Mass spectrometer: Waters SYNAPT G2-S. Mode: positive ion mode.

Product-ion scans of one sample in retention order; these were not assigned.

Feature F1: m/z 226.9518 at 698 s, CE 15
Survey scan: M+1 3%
118.0664 : 1.000, 130.0420 : 0.708, 146.0730 : 0.708, 148.0893 : 0.512, 146.0579 : 0.488, 212.0647 : 0.463, 129.9112 : 0.439

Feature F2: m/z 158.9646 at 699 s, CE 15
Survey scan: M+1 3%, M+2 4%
134.0733 : 1.000, 117.0616 : 0.684, 143.0689 : 0.368, 147.0831 : 0.316

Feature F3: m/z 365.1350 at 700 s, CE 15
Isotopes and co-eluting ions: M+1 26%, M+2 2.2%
303.8908 : 1.000, 326.9664 : 0.681, 337.7726 : 0.575, 298.1505 : 0.490, 244.1755 : 0.422, 136.8863 : 0.404, 165.0531 : 0.341, 365.1340 : 0.237

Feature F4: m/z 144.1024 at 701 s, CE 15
108.0664 : 1.000, 139.0062 : 0.971, 110.8515 : 0.786, 107.0622 : 0.647, 120.0774 : 0.647, 128.8560 : 0.647, 123.0306 : 0.559, 144.1004 : 0.559, 123.0155 : 0.500, 100.0568 : 0.471
118.8335 : 0.471, 115.0200 : 0.441, 130.0735 : 0.441, 131.1230 : 0.441, 109.0056 : 0.412, 133.0916 : 0.412

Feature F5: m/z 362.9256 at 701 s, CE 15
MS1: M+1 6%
349.0199 : 1.000, 249.1366 : 0.938, 303.2365 : 0.667, 326.8412 : 0.625, 224.8792 : 0.604, 158.9633 : 0.583, 103.0803 : 0.542, 193.0872 : 0.458, 217.9981 : 0.458, 321.1514 : 0.438
349.1218 : 0.333, 213.1098 : 0.312, 328.6690 : 0.312, 332.9599 : 0.312, 223.0423 : 0.292, 233.0037 : 0.292, 301.3119 : 0.292

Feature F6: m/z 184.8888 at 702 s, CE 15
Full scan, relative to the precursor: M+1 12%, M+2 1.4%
121.5157 : 1.000, 158.0936 : 0.860, 182.0858 : 0.717

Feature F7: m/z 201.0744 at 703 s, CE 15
135.0569 : 1.000, 118.0165 : 0.965, 146.0750 : 0.896, 130.0754 : 0.586, 159.0901 : 0.517

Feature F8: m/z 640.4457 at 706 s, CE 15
640.4457 : 1.000, 232.8975 : 0.304, 369.8831 : 0.209, 255.2009 : 0.203, 174.9365 : 0.177, 525.2547 : 0.165, 296.8996 : 0.152, 196.2003 : 0.145, 234.8881 : 0.140, 175.9338 : 0.127
345.2003 : 0.114, 519.8993 : 0.114, 184.8918 : 0.101, 219.0267 : 0.101, 255.2296 : 0.101, 216.9222 : 0.095, 300.8029 : 0.095, 354.8238 : 0.095

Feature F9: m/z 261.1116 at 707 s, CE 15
144.0794 : 1.000, 146.0723 : 0.893, 201.1134 : 0.862, 143.0732 : 0.759, 206.1038 : 0.689, 119.0866 : 0.655, 190.1657 : 0.586, 243.7302 : 0.517

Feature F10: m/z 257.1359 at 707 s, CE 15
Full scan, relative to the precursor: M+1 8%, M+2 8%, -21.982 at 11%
239.1299 : 1.000, 157.0857 : 0.952, 257.1360 : 0.905, 228.1335 : 0.809, 241.1418 : 0.808, 121.0872 : 0.714, 199.1229 : 0.714, 218.1164 : 0.666

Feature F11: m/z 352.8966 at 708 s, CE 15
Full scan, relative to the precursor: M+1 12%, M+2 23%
107.0690 : 1.000, 148.0892 : 0.510, 109.0789 : 0.451, 103.0752 : 0.431, 173.0741 : 0.412, 231.1273 : 0.392, 319.1870 : 0.373, 195.0843 : 0.353, 271.1799 : 0.314, 143.8552 : 0.274
226.1290 : 0.274

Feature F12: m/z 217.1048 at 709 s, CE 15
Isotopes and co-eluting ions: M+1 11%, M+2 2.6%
206.0439 : 1.000, 188.1991 : 0.889, 119.0392 : 0.867, 135.0550 : 0.844, 161.1073 : 0.844, 202.9854 : 0.667, 204.7850 : 0.667, 132.0810 : 0.622, 161.0799 : 0.600, 109.8824 : 0.596
177.9149 : 0.556, 142.1220 : 0.533, 117.9539 : 0.467, 131.0609 : 0.422, 131.9181 : 0.422, 162.1006 : 0.415, 196.9126 : 0.400, 215.0303 : 0.400

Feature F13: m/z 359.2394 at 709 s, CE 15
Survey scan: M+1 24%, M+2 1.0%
359.2405 : 1.000, 299.0311 : 0.087, 234.7840 : 0.080, 285.7491 : 0.053, 238.1306 : 0.044, 338.0116 : 0.039, 346.9810 : 0.039, 296.0933 : 0.039, 342.8166 : 0.036, 237.7806 : 0.034
124.0767 : 0.032, 240.1052 : 0.030, 119.0871 : 0.028, 113.0711 : 0.027, 171.0782 : 0.027, 277.1003 : 0.027, 324.1577 : 0.025

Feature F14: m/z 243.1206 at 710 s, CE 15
144.0809 : 1.000, 134.0956 : 0.950, 124.0869 : 0.875, 206.1043 : 0.850, 135.0921 : 0.670, 134.0589 : 0.600, 227.1540 : 0.600, 160.0894 : 0.593, 170.1963 : 0.575, 184.8911 : 0.550
185.1200 : 0.500, 199.1415 : 0.500, 108.0311 : 0.350

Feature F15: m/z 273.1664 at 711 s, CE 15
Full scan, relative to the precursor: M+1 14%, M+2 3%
118.0679 : 1.000, 248.1370 : 0.740, 124.0853 : 0.730

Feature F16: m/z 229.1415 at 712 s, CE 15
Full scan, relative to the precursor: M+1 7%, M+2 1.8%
124.0853 : 1.000, 174.1031 : 0.773, 189.1170 : 0.773, 196.2519 : 0.773, 207.8648 : 0.773, 119.9995 : 0.755, 117.0716 : 0.642, 175.0188 : 0.623, 187.1924 : 0.623, 146.0846 : 0.604
186.1099 : 0.604, 175.2199 : 0.566, 130.0568 : 0.547, 156.0584 : 0.547, 229.1381 : 0.528, 173.1076 : 0.509, 161.0781 : 0.490, 130.0095 : 0.472

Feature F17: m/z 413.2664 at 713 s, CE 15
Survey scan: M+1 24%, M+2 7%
199.8849 : 1.000, 360.8821 : 0.606, 413.2647 : 0.344, 250.2853 : 0.333, 408.3421 : 0.333, 196.8095 : 0.313, 306.8779 : 0.252, 352.2363 : 0.252, 246.1840 : 0.202, 275.0339 : 0.202
289.7680 : 0.202, 398.4393 : 0.182, 280.7013 : 0.172, 219.0827 : 0.162, 331.1838 : 0.162, 393.9063 : 0.162, 405.2361 : 0.151, 281.1332 : 0.141

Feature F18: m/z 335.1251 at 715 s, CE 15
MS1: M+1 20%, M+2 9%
203.0356 : 1.000, 230.1438 : 0.744, 203.0692 : 0.667, 199.1009 : 0.590, 269.0362 : 0.590, 285.1621 : 0.539, 296.1147 : 0.539, 184.8911 : 0.487

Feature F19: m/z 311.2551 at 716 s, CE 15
192.1118 : 1.000, 242.1305 : 1.000, 237.1164 : 0.885, 162.0894 : 0.688, 213.0028 : 0.577, 246.0826 : 0.577, 272.1463 : 0.577

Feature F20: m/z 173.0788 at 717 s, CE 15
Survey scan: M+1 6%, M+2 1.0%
158.0991 : 1.000, 155.0063 : 0.775, 108.0446 : 0.483, 132.0836 : 0.427, 133.9252 : 0.405, 120.8634 : 0.382, 159.0914 : 0.382, 126.9919 : 0.360, 161.0956 : 0.355, 131.0758 : 0.346
107.9187 : 0.315, 140.9668 : 0.281, 115.0825 : 0.270, 161.0897 : 0.214, 149.1325 : 0.202, 129.9124 : 0.188, 121.1281 : 0.180, 158.9804 : 0.180

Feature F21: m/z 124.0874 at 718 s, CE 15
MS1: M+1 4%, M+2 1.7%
124.0873 : 1.000, 124.3264 : 0.333

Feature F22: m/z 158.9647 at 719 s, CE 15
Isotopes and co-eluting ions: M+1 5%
121.0759 : 1.000, 143.0608 : 0.928, 146.0960 : 0.706, 123.0779 : 0.536

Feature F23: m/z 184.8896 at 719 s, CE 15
156.0802 : 1.000, 149.0409 : 0.525, 144.0816 : 0.500, 130.0643 : 0.500, 146.0842 : 0.400

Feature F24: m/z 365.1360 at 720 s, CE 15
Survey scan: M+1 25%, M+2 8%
223.1948 : 1.000, 158.0082 : 0.667, 176.1847 : 0.641, 151.0610 : 0.628, 324.2162 : 0.615, 215.8715 : 0.564, 292.7715 : 0.551, 347.0972 : 0.513, 210.8605 : 0.461, 226.1275 : 0.423
309.2024 : 0.423, 146.0960 : 0.410, 180.1434 : 0.410, 290.0695 : 0.410, 128.1077 : 0.397, 307.2690 : 0.397, 349.8424 : 0.385, 134.0727 : 0.359

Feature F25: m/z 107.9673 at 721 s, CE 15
108.0804 : 1.000

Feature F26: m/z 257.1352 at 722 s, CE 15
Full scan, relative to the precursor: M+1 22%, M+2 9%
111.0953 : 1.000, 159.0803 : 0.944, 188.1446 : 0.861, 148.1112 : 0.778, 143.0738 : 0.750, 159.1047 : 0.583, 229.1312 : 0.556, 216.0010 : 0.500, 199.1170 : 0.472, 128.0533 : 0.444

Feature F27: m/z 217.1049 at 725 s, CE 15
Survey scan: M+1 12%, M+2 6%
217.1032 : 1.000, 133.8779 : 0.662, 160.1127 : 0.634, 117.9681 : 0.578, 114.9033 : 0.521, 161.0821 : 0.465, 202.1220 : 0.465, 134.0723 : 0.437, 175.0957 : 0.437, 134.8891 : 0.408
145.0715 : 0.408, 129.9373 : 0.394, 149.8849 : 0.366, 197.0708 : 0.352, 183.1551 : 0.310, 210.8463 : 0.310, 112.1226 : 0.268, 191.0910 : 0.268

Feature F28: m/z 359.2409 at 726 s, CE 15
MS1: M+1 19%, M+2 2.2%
359.2389 : 1.000, 316.3937 : 0.201, 217.0040 : 0.171, 229.7661 : 0.152, 317.1428 : 0.121, 291.2008 : 0.110, 324.1638 : 0.110, 110.1003 : 0.106, 312.3812 : 0.099, 339.2845 : 0.095
243.0535 : 0.087, 193.7832 : 0.083, 233.7332 : 0.083, 292.9718 : 0.083, 279.8908 : 0.076, 342.0607 : 0.076, 113.1468 : 0.072, 184.8889 : 0.072

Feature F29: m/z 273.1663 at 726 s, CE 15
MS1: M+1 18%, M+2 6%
273.1675 : 1.000, 136.0981 : 0.212, 133.0865 : 0.143, 204.0630 : 0.139, 239.7980 : 0.117, 130.0906 : 0.095, 135.1011 : 0.087, 154.0684 : 0.087, 227.0965 : 0.087, 180.0786 : 0.082
258.1150 : 0.078, 258.1045 : 0.065, 145.0994 : 0.064

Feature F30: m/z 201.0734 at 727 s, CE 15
184.1134 : 1.000, 146.0934 : 0.923, 133.1676 : 0.808, 125.0708 : 0.756, 174.0889 : 0.731, 159.0927 : 0.692, 162.0918 : 0.577

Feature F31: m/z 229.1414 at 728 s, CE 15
174.1290 : 1.000, 115.0050 : 0.792, 196.0913 : 0.597, 199.9839 : 0.514, 146.0931 : 0.500, 118.0564 : 0.431, 109.0392 : 0.347, 208.0195 : 0.347, 119.0578 : 0.333, 124.0893 : 0.319
128.0558 : 0.319, 190.9007 : 0.319, 147.0937 : 0.306, 182.0966 : 0.306, 170.0762 : 0.278, 161.1033 : 0.275, 184.0872 : 0.264, 216.2721 : 0.264

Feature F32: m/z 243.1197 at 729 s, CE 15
206.8896 : 1.000, 106.0673 : 0.871, 183.0014 : 0.871, 143.0844 : 0.807, 137.0957 : 0.677, 146.0978 : 0.677, 227.1276 : 0.645, 208.8714 : 0.613, 221.8899 : 0.581, 133.9506 : 0.548
121.9112 : 0.516, 124.0886 : 0.484, 195.0804 : 0.484, 103.1146 : 0.480, 143.9131 : 0.452

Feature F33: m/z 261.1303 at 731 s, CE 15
261.1278 : 1.000, 155.9724 : 0.959, 174.1279 : 0.694, 161.1085 : 0.673, 203.1192 : 0.490, 248.2615 : 0.326, 198.9941 : 0.306, 153.1142 : 0.286

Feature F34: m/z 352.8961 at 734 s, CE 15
174.1860 : 1.000, 263.1027 : 0.871, 230.1385 : 0.645, 176.1038 : 0.514, 184.8865 : 0.484, 270.1456 : 0.484, 315.1127 : 0.452

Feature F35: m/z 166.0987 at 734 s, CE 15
124.0856 : 1.000, 108.0847 : 0.853, 152.0630 : 0.675, 124.0900 : 0.563, 116.0603 : 0.533, 126.0469 : 0.498

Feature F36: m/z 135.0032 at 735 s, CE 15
109.0109 : 1.000, 120.0793 : 0.989, 108.0824 : 0.736, 121.0915 : 0.667, 122.0826 : 0.667

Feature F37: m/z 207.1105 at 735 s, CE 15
192.1016 : 1.000, 148.0729 : 0.775, 112.0597 : 0.650, 190.1374 : 0.600, 163.0311 : 0.475, 164.0720 : 0.475, 117.0578 : 0.425, 189.1432 : 0.425, 136.0886 : 0.400, 162.1276 : 0.375
174.0889 : 0.375

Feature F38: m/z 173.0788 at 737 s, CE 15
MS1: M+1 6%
133.0911 : 1.000, 105.0479 : 0.861, 130.0645 : 0.722, 155.0596 : 0.722, 115.0428 : 0.639, 139.1519 : 0.611, 127.0539 : 0.528, 168.9672 : 0.527, 129.8304 : 0.517, 157.0457 : 0.444
173.0750 : 0.444, 145.0872 : 0.417, 158.0701 : 0.417

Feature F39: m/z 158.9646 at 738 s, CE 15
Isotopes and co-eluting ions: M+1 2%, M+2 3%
144.0847 : 1.000, 142.0648 : 0.820, 123.1669 : 0.445, 132.0691 : 0.375, 141.0588 : 0.236, 122.0938 : 0.208, 157.0913 : 0.208

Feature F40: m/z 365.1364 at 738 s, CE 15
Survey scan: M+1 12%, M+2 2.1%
213.0112 : 1.000, 365.1347 : 0.894, 224.1045 : 0.816, 222.1621 : 0.737, 306.0352 : 0.658, 107.0310 : 0.395, 124.0878 : 0.395, 350.8450 : 0.395, 326.9619 : 0.368, 348.0897 : 0.368

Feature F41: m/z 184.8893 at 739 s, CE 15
127.0566 : 1.000, 172.0737 : 0.552, 107.0623 : 0.448, 171.0704 : 0.429, 156.0804 : 0.292, 132.0800 : 0.276, 130.0671 : 0.259

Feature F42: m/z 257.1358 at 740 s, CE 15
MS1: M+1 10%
204.1845 : 1.000, 163.0969 : 0.786, 164.0792 : 0.738, 158.0768 : 0.667, 160.0896 : 0.619, 228.7967 : 0.619, 179.1189 : 0.524, 255.2405 : 0.524, 228.1934 : 0.452, 247.9676 : 0.452
114.9654 : 0.428, 167.0733 : 0.428, 177.2133 : 0.428, 241.0827 : 0.428, 245.7888 : 0.405, 137.0848 : 0.381, 214.1503 : 0.381, 147.0678 : 0.357

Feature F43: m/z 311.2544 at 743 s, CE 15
184.8883 : 1.000, 135.0910 : 0.508, 267.9760 : 0.441, 198.1032 : 0.424, 257.1223 : 0.407, 174.0893 : 0.305, 268.2610 : 0.254, 107.9677 : 0.237

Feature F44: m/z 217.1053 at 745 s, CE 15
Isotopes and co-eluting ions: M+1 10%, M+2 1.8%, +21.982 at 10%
126.9174 : 1.000, 174.0302 : 0.902, 142.0668 : 0.627, 195.8889 : 0.529, 208.0469 : 0.529, 108.8700 : 0.506, 196.8048 : 0.471, 134.0848 : 0.451, 177.0533 : 0.451, 217.1051 : 0.431
116.0570 : 0.392, 137.0753 : 0.392, 188.1527 : 0.392, 159.0653 : 0.373, 178.7937 : 0.373, 110.0943 : 0.333, 158.0948 : 0.333, 147.1019 : 0.314

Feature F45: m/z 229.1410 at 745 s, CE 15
229.1429 : 1.000, 103.0571 : 0.400, 174.1278 : 0.355, 172.0837 : 0.344, 155.0608 : 0.332, 212.1463 : 0.300, 167.9545 : 0.299, 187.1676 : 0.289, 159.1025 : 0.267, 172.0916 : 0.214
150.1064 : 0.211, 102.9736 : 0.189, 125.1061 : 0.189, 151.1263 : 0.178, 199.0974 : 0.167

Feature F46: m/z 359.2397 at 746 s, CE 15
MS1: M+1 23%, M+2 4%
359.2404 : 1.000, 240.1995 : 0.118, 334.1400 : 0.097, 106.0677 : 0.091, 198.1273 : 0.045, 279.0321 : 0.042

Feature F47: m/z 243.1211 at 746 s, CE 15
205.1935 : 1.000, 188.1210 : 0.889, 187.0942 : 0.667, 204.1128 : 0.583, 226.0784 : 0.583, 174.1225 : 0.546, 204.1501 : 0.522, 203.0917 : 0.417, 138.1051 : 0.389

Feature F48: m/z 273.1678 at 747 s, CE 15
273.1652 : 1.000, 135.1024 : 0.556, 174.0998 : 0.556, 236.2829 : 0.508, 245.1669 : 0.413, 232.1083 : 0.397, 156.0723 : 0.313, 256.1875 : 0.302, 189.1131 : 0.238, 189.1232 : 0.238
150.1298 : 0.222

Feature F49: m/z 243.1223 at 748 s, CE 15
145.0791 : 1.000, 148.0878 : 0.791, 201.1234 : 0.791, 156.0681 : 0.702, 241.2564 : 0.687, 204.9949 : 0.642, 117.0427 : 0.582, 228.1238 : 0.552, 174.1051 : 0.507, 157.0786 : 0.492
187.7725 : 0.463, 126.9748 : 0.444, 176.8294 : 0.433, 157.0589 : 0.418, 191.8078 : 0.418, 126.1635 : 0.388, 161.1059 : 0.388, 107.0611 : 0.343

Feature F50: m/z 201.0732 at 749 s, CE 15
133.0753 : 1.000, 118.0658 : 0.967, 144.0776 : 0.645, 132.0831 : 0.613, 160.0863 : 0.613, 159.0990 : 0.516, 106.0682 : 0.484, 131.0697 : 0.451, 163.0970 : 0.451

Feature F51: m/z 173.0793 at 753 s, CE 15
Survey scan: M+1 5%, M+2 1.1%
158.0986 : 1.000, 144.0796 : 0.969, 136.0504 : 0.841, 132.0587 : 0.730, 156.0435 : 0.651, 156.1251 : 0.619, 126.0350 : 0.571, 136.9781 : 0.540, 146.8262 : 0.492, 132.0291 : 0.460
134.0705 : 0.460, 135.1690 : 0.444, 121.0800 : 0.428, 122.8662 : 0.425, 160.9452 : 0.413, 122.8969 : 0.381, 140.1705 : 0.365, 169.1054 : 0.365

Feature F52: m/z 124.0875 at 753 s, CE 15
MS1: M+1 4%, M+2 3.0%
124.0883 : 1.000, 107.0602 : 0.626

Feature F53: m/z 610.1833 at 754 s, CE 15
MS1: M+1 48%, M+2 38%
355.0700 : 1.000, 266.9993 : 0.606, 281.0517 : 0.579, 221.0849 : 0.521, 356.0680 : 0.364, 400.9842 : 0.316, 357.0672 : 0.193, 268.0008 : 0.166, 282.0531 : 0.125, 266.0204 : 0.110
326.9664 : 0.107, 269.0014 : 0.104, 147.0646 : 0.091, 222.0832 : 0.087, 416.0364 : 0.086, 400.9997 : 0.080, 283.0478 : 0.062, 268.9935 : 0.062

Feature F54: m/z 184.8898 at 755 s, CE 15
144.0797 : 1.000, 172.0895 : 0.917, 105.9526 : 0.889, 107.0852 : 0.861, 172.1091 : 0.750, 132.0536 : 0.694, 157.0831 : 0.639, 157.0643 : 0.556, 159.1062 : 0.528, 158.0704 : 0.389

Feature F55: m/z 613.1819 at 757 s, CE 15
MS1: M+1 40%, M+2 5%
357.0680 : 1.000, 356.0698 : 0.750, 283.0443 : 0.665, 267.9933 : 0.636, 268.9963 : 0.575, 283.0511 : 0.574, 358.0677 : 0.469, 284.0505 : 0.411, 534.2308 : 0.411, 579.1247 : 0.303
221.0835 : 0.295, 402.9897 : 0.254, 261.7507 : 0.250, 133.0164 : 0.245, 281.0498 : 0.237, 417.0271 : 0.229, 356.0780 : 0.227, 218.9202 : 0.205

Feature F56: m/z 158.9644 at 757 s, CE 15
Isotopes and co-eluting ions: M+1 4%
115.0556 : 1.000, 103.0549 : 0.354, 138.8168 : 0.286, 157.0882 : 0.229

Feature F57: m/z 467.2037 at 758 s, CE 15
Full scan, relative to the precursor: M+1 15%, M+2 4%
467.1987 : 1.000, 355.0770 : 0.509, 360.4453 : 0.474, 416.8483 : 0.416, 356.0824 : 0.347, 311.0926 : 0.293, 311.0849 : 0.283, 458.4572 : 0.278, 319.2852 : 0.266, 372.1205 : 0.243
151.0242 : 0.208, 198.9686 : 0.195, 207.8805 : 0.173, 386.1965 : 0.173, 387.2911 : 0.173, 410.4404 : 0.173, 225.0134 : 0.162

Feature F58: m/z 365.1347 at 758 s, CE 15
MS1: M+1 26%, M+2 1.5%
365.1380 : 1.000, 320.7164 : 0.667, 300.8815 : 0.458, 296.9209 : 0.403, 327.2469 : 0.375, 180.1054 : 0.333, 268.1803 : 0.333, 300.3718 : 0.333, 139.0229 : 0.306, 295.1806 : 0.306
220.8706 : 0.278, 108.0802 : 0.273, 147.1866 : 0.264, 257.1538 : 0.250, 236.1298 : 0.236, 325.1579 : 0.236, 184.8888 : 0.208, 237.9494 : 0.208

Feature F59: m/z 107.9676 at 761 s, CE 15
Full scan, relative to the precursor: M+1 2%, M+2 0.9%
104.4295 : 1.000

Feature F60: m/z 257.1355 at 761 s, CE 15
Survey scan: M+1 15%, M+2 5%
257.1328 : 1.000, 147.0885 : 0.965, 108.0481 : 0.933, 109.0565 : 0.733, 158.0619 : 0.567, 188.1463 : 0.533, 190.1586 : 0.533

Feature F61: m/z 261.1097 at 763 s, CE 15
135.0592 : 1.000, 218.1570 : 1.000, 129.0917 : 0.571, 120.0457 : 0.563, 204.1506 : 0.543, 243.1452 : 0.543, 246.1840 : 0.543, 190.0954 : 0.514, 120.0826 : 0.486, 186.0630 : 0.429

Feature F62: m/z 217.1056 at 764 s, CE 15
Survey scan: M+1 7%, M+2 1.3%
217.1057 : 1.000, 212.1903 : 0.608, 123.1574 : 0.546, 202.1596 : 0.521, 111.1145 : 0.497, 108.0191 : 0.484, 204.0803 : 0.435, 172.1142 : 0.410, 202.8284 : 0.410, 159.2070 : 0.397
102.8863 : 0.372, 191.1365 : 0.348, 158.0059 : 0.323, 178.0550 : 0.323, 172.8645 : 0.311, 157.8342 : 0.298, 197.0847 : 0.298, 138.1107 : 0.286

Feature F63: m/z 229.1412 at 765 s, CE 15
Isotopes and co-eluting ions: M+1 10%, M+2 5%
151.8317 : 1.000, 131.0609 : 0.923, 132.0812 : 0.846, 212.2386 : 0.820, 189.1173 : 0.667, 146.0724 : 0.641, 229.1449 : 0.615, 214.8911 : 0.590, 185.0399 : 0.585, 168.0705 : 0.564
154.9165 : 0.539, 149.0719 : 0.487, 166.1290 : 0.487, 184.0488 : 0.487, 192.1106 : 0.487, 187.1369 : 0.461, 147.1044 : 0.456, 117.0570 : 0.431

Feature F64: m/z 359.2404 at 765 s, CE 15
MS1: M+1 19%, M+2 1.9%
359.2441 : 1.000, 359.2357 : 0.789, 343.1454 : 0.182, 251.8855 : 0.158, 276.7253 : 0.143, 251.1865 : 0.120, 244.8685 : 0.108, 157.9895 : 0.104, 176.9893 : 0.089, 215.8758 : 0.077
176.1239 : 0.073, 307.1631 : 0.066, 133.1003 : 0.062

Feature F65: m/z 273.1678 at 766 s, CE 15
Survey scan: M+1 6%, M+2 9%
273.1711 : 1.000, 190.0987 : 0.486, 173.1174 : 0.430, 133.0507 : 0.351, 161.1098 : 0.294, 232.1322 : 0.294, 254.2527 : 0.260, 143.0846 : 0.249, 269.9366 : 0.226, 160.1023 : 0.215
184.1107 : 0.215, 188.9930 : 0.170, 215.0999 : 0.170

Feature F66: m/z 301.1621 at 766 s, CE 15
301.1615 : 1.000, 255.1583 : 0.540, 218.1892 : 0.470, 273.1780 : 0.280, 146.1004 : 0.190, 261.0858 : 0.190, 213.9540 : 0.150

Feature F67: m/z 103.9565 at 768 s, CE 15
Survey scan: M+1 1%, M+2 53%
100.7471 : 1.000

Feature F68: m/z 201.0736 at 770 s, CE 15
158.0995 : 1.000, 160.0868 : 0.969, 174.0961 : 0.719, 160.1117 : 0.625, 196.2398 : 0.594, 162.1174 : 0.562, 166.0789 : 0.562, 130.0620 : 0.530, 146.0783 : 0.500, 122.0713 : 0.469

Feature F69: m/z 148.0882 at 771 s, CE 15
135.0694 : 1.000, 134.0983 : 0.819, 105.9530 : 0.679, 108.0667 : 0.679, 143.0544 : 0.500

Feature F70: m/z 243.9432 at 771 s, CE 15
124.0869 : 1.000, 206.1438 : 0.331, 123.0771 : 0.223, 136.0773 : 0.215, 144.0797 : 0.207, 158.0830 : 0.190, 146.0724 : 0.163, 174.0994 : 0.132, 175.0881 : 0.124, 226.9150 : 0.124
148.0881 : 0.116, 175.0972 : 0.116

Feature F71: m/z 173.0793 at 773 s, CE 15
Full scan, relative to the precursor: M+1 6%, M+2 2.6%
130.0664 : 1.000, 158.0992 : 0.747, 159.0242 : 0.400, 107.0592 : 0.333, 121.0768 : 0.293, 147.0806 : 0.293, 162.0934 : 0.227, 143.0745 : 0.200, 173.0782 : 0.200, 159.0887 : 0.187

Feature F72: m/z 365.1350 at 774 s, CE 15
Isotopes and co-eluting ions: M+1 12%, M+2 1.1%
184.8883 : 1.000, 180.8715 : 0.708, 365.1352 : 0.625, 161.0220 : 0.622, 284.8264 : 0.479, 180.8100 : 0.458, 229.0251 : 0.396, 312.3228 : 0.396, 243.0993 : 0.333, 139.1083 : 0.312
161.0152 : 0.280

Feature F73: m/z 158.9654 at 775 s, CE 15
143.0761 : 1.000, 134.0684 : 0.578, 143.0816 : 0.247

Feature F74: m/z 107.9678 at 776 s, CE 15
107.4056 : 1.000, 106.7278 : 0.197
